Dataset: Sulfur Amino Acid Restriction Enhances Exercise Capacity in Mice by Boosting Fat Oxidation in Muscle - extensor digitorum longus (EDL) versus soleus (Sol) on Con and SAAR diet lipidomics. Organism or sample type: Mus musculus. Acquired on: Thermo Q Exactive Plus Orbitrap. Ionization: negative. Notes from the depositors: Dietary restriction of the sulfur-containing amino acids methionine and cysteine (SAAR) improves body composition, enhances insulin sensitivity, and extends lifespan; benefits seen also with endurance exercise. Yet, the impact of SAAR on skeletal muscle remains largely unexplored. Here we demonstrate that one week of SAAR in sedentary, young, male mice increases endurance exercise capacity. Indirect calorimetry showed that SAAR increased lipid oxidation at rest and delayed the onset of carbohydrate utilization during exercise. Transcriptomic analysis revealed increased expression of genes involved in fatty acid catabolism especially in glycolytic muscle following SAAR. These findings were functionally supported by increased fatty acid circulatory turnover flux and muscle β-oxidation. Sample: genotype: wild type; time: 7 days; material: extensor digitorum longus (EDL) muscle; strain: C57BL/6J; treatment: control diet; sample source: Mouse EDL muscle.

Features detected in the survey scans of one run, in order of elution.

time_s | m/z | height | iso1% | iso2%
1144 | 927.947 | 1.5e5 | 81 | -
1144 | 711.009 | 7.9e4 | - | -
1144 | 863.618 | 6.8e4 | - | -
1145 | 838.788 | 1.6e5 | - | -
1145 | 690.722 | 8.6e4 | - | -
1145 | 269.103 | 7.7e4 | - | -
1147 | 916.574 | 1.3e5 | 65 | -
1147 | 304.707 | 1.1e5 | - | -
1147 | 283.119 | 8.0e4 | - | -
1147 | 773.640 | 6.6e4 | - | -
1148 | 794.761 | 1.8e5 | 57 | -
1148 | 369.127 | 1.7e5 | - | -
1148 | 283.418 | 8.9e4 | - | -
1148 | 307.158 | 7.4e4 | - | -
1148 | 736.226 | 6.9e4 | - | -
1148 | 371.124 | 6.6e4 | - | -
1148 | 241.181 | 6.4e4 | - | -
1148 | 283.155 | 6.4e4 | - | -
1149 | 535.546 | 3.2e5 | 40 | -
1149 | 885.675 | 2.8e5 | 70 | 43
1149 | 675.703 | 2.6e5 | 56 | -
1149 | 987.786 | 1.6e5 | 72 | -
1149 | 383.143 | 1.6e5 | - | -
1149 | 689.719 | 1.4e5 | - | -
1149 | 506.205 | 1.0e5 | - | -
1151 | 550.565 | 2.6e5 | - | -
1151 | 909.674 | 1.8e5 | 71 | -
1151 | 397.159 | 1.2e5 | - | -
1151 | 382.131 | 1.0e5 | - | -
1151 | 255.104 | 9.5e4 | - | -
1151 | 454.209 | 8.5e4 | - | -
1151 | 239.093 | 6.4e4 | - | -
1152 | 835.660 | 1.9e5 | 65 | -
1152 | 989.757 | 1.6e5 | 67 | -
1152 | 283.111 | 9.8e4 | - | -
1152 | 325.311 | 7.9e4 | - | -
1154 | 909.503 | 2.5e5 | 50 | -
1154 | 882.489 | 1.7e5 | 45 | 50
1154 | 244.976 | 7.7e4 | - | -
1154 | 415.234 | 7.7e4 | - | -
1154 | 306.704 | 6.8e4 | - | -
1155 | 704.738 | 1.7e5 | - | -
1155 | 751.756 | 1.2e5 | 61 | -
1155 | 403.174 | 7.8e4 | - | -
1155 | 470.278 | 6.5e4 | - | -
1156 | 911.691 | 4.9e5 | 67 | 44
1156 | 935.690 | 2.9e5 | 66 | -
1156 | 808.778 | 1.2e5 | - | -
1156 | 804.366 | 1.2e5 | - | -
1156 | 381.231 | 9.2e4 | - | -
1156 | 427.307 | 8.0e4 | - | -
1156 | 438.177 | 7.0e4 | - | -
1156 | 737.740 | 6.9e4 | - | -
1158 | 760.297 | 1.7e5 | 51 | -
1158 | 806.364 | 9.1e4 | - | -
1159 | 703.734 | 3.0e5 | - | -
1159 | 767.550 | 1.2e5 | - | -
1159 | 283.416 | 9.3e4 | - | -
1159 | 717.574 | 8.6e4 | - | -
1159 | 766.774 | 8.2e4 | - | -
1159 | 736.222 | 7.6e4 | - | -
1159 | 269.103 | 7.3e4 | - | -
1160 | 410.162 | 1.6e5 | - | -
1160 | 424.178 | 1.2e5 | - | -
1160 | 283.118 | 8.3e4 | - | -
1160 | 494.225 | 7.4e4 | - | -
1160 | 461.180 | 6.8e4 | - | -
1162 | 549.562 | 5.9e5 | - | -
1162 | 490.147 | 1.0e5 | - | -
1162 | 355.112 | 9.5e4 | - | -
1162 | 723.594 | 9.5e4 | - | -
1162 | 298.943 | 8.2e4 | - | -
1162 | 754.583 | 8.2e4 | - | -
1162 | 353.216 | 7.8e4 | - | -
1162 | 267.144 | 6.4e4 | - | -
1162 | 423.234 | 6.4e4 | - | -
1163 | 783.734 | 8.2e4 | - | -
1163 | 227.165 | 7.5e4 | - | -
1163 | 497.215 | 7.5e4 | - | -
1163 | 227.981 | 6.4e4 | - | -
1165 | 563.578 | 2.4e5 | 57 | -
1165 | 961.707 | 2.3e5 | 89 | -
1165 | 718.753 | 1.4e5 | - | -
1165 | 969.995 | 1.1e5 | 63 | -
1165 | 255.363 | 9.6e4 | - | -
1165 | 796.414 | 7.3e4 | - | -
1166 | 989.802 | 2.7e5 | 76 | -
1166 | 765.771 | 1.4e5 | - | -
1166 | 967.763 | 1.1e5 | - | -
1166 | 988.724 | 8.1e4 | - | -
1167 | 343.177 | 9.0e4 | - | -
1167 | 502.209 | 8.0e4 | - | -
1167 | 236.096 | 7.2e4 | - | -
1169 | 991.771 | 2.8e5 | 76 | 65
1169 | 414.159 | 1.0e5 | - | -
1169 | 822.794 | 1.0e5 | - | -
1169 | 341.270 | 9.7e4 | - | -
1169 | 327.191 | 7.9e4 | - | -
1169 | 259.816 | 7.6e4 | - | -
1169 | 329.197 | 7.6e4 | - | -
